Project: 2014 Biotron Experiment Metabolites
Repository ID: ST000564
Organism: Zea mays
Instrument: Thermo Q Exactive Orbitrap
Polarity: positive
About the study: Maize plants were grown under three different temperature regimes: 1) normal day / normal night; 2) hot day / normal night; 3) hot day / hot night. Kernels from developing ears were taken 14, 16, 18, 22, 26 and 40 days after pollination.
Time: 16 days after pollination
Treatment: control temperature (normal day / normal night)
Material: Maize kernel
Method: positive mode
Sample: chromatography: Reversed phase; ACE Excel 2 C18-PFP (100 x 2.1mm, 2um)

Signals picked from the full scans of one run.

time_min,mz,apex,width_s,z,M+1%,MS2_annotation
12.71,199.170,1.2e6,6,-,-,
12.71,111.118,8.5e5,6,1,9,
12.86,460.270,4.5e6,7,1,29,
12.86,473.263,3.2e6,14,1,28,
12.86,453.169,1.8e6,16,1,25,
12.87,415.212,4.4e7,6,1,25,
12.87,437.194,2.3e7,8,1,26,
12.87,432.238,2.0e7,6,1,29,
12.87,119.086,3.4e6,6,1,9,
12.87,851.394,2.9e6,6,1,55,
12.87,268.110,2.4e6,6,2,33,
12.87,247.596,2.4e6,6,2,28,
12.87,281.138,2.1e6,6,1,16,
12.87,295.191,1.6e6,6,1,18,C17H27O4+
12.87,219.195,1.3e6,5,1,14,
12.87,135.080,1.3e6,6,1,10,
12.87,846.444,1.3e6,4,1,48,
12.87,299.149,1.2e6,5,1,17,
12.87,241.178,8.4e5,6,1,15,
12.87,434.184,7.4e5,4,2,55,
12.87,458.254,7.1e5,5,1,27,
12.89,515.277,7.2e5,8,1,31,
12.96,81.521,1.9e6,11,-,-,
13.01,478.294,1.5e6,4,1,25,
13.11,81.521,1.7e6,10,-,-,
13.15,250.120,7.9e5,5,1,12,
13.16,478.294,5.7e6,5,1,25,
13.24,335.100,1.1e6,18,1,20,
13.32,183.081,7.9e5,5,1,14,
13.36,520.341,1.3e7,6,1,29,LPC 18:2; C26H50NO7P [M+H]+
13.36,542.320,2.5e6,6,1,30,
13.36,279.647,1.4e6,6,2,31,
13.37,104.108,3.3e6,10,1,6,
13.43,140.068,1.5e6,118,-,-,
13.52,195.102,4.4e6,6,1,11,
13.58,454.293,2.3e6,5,1,25,LPE 16:0; C21H44NO7P [M+H]+
13.69,337.105,7.2e5,5,1,21,
13.74,399.252,1.6e6,6,1,20,Tri(butoxyethyl)phosphate; C18H39O7P [M+H]+
13.74,421.232,1.4e6,5,1,22,Tri(butoxyethyl)phosphate; C18H39O7P [M+Na]+
13.84,496.340,6.0e6,7,1,27,LPC 16:0; C24H50NO7P [M+H]+
13.84,104.108,2.8e6,10,1,6,
13.84,518.320,9.3e5,7,1,30,LPC 16:0; C24H50NO7P [M+Na]+
13.85,318.240,2.1e6,6,1,20,
13.85,296.258,1.6e6,6,1,23,
14.32,221.118,8.0e5,5,1,14,
14.33,235.170,1.1e6,5,1,16,
14.43,219.174,1.2e6,6,1,19,
14.50,195.174,1.7e6,5,1,13,
14.50,177.164,1.3e6,5,1,14,
14.72,89.507,7.1e5,7,-,-,
14.73,297.242,1.6e6,6,1,20,
14.84,279.159,1.7e6,7,1,17,
14.98,110.522,7.9e5,184,-,-,
15.09,182.986,7.1e5,182,1,7,
15.13,89.507,7.2e5,25,-,-,
15.24,131.534,1.1e6,216,-,-,
15.37,575.502,7.1e5,32,-,-,
15.42,934.648,1.1e6,26,1,53,
15.47,313.274,2.2e6,26,1,22,
15.47,337.275,2.2e6,29,1,24,
15.47,939.600,1.6e6,26,1,57,
15.47,280.264,1.0e6,21,-,-,
15.47,593.513,9.1e5,26,-,-,
16.09,615.500,1.1e6,11,1,43,
16.16,434.230,3.1e6,85,-,-,
16.29,256.263,1.0e6,7,1,18,Palmitamide; C16H33NO [M+H]+
16.39,282.279,3.6e6,7,1,20,
16.41,435.232,9.0e5,85,-,-,
16.79,786.598,8.6e6,145,-,-,PC 36:2; C44H84NO8P [M+H]+
16.81,146.981,8.3e5,175,-,-,
16.88,787.603,4.4e6,145,-,-,
16.91,84.064,2.7e6,165,-,-,
16.92,788.610,1.6e6,144,-,-,
16.92,90.977,9.9e5,246,-,-,
16.94,808.580,1.6e6,124,1,52,C44H84NNaO8P+
16.94,102.075,1.5e6,27,-,-,
16.95,105.043,1.3e7,24,-,-,
16.95,247.166,7.3e5,108,-,-,
16.96,144.983,1.7e6,181,-,-,
16.97,101.071,3.0e7,29,-,-,
16.99,83.061,5.2e7,163,-,-,
17.01,85.076,3.6e7,3,-,-,
17.01,110.072,1.2e7,3,-,-,
17.01,111.092,8.2e6,3,1,6,
17.01,126.102,7.0e6,3,-,-,
17.01,87.056,5.0e6,3,-,-,
17.01,122.072,3.7e6,7,-,-,
17.01,112.087,3.6e6,3,-,-,
17.01,97.077,2.1e6,5,1,5,
17.01,151.098,1.8e6,3,-,-,
17.01,115.087,1.2e6,2,-,-,
17.01,74.061,1.0e6,4,-,-,
17.01,138.103,9.6e5,3,-,-,
17.01,115.050,8.8e5,2,-,-,
17.01,165.113,8.0e5,45,-,-,
17.02,113.071,3.0e7,4,1,5,
17.02,140.082,1.0e7,5,-,-,
17.02,98.072,1.5e6,6,-,-,
17.02,136.087,1.3e6,7,-,-,
17.02,117.066,1.0e6,3,-,-,
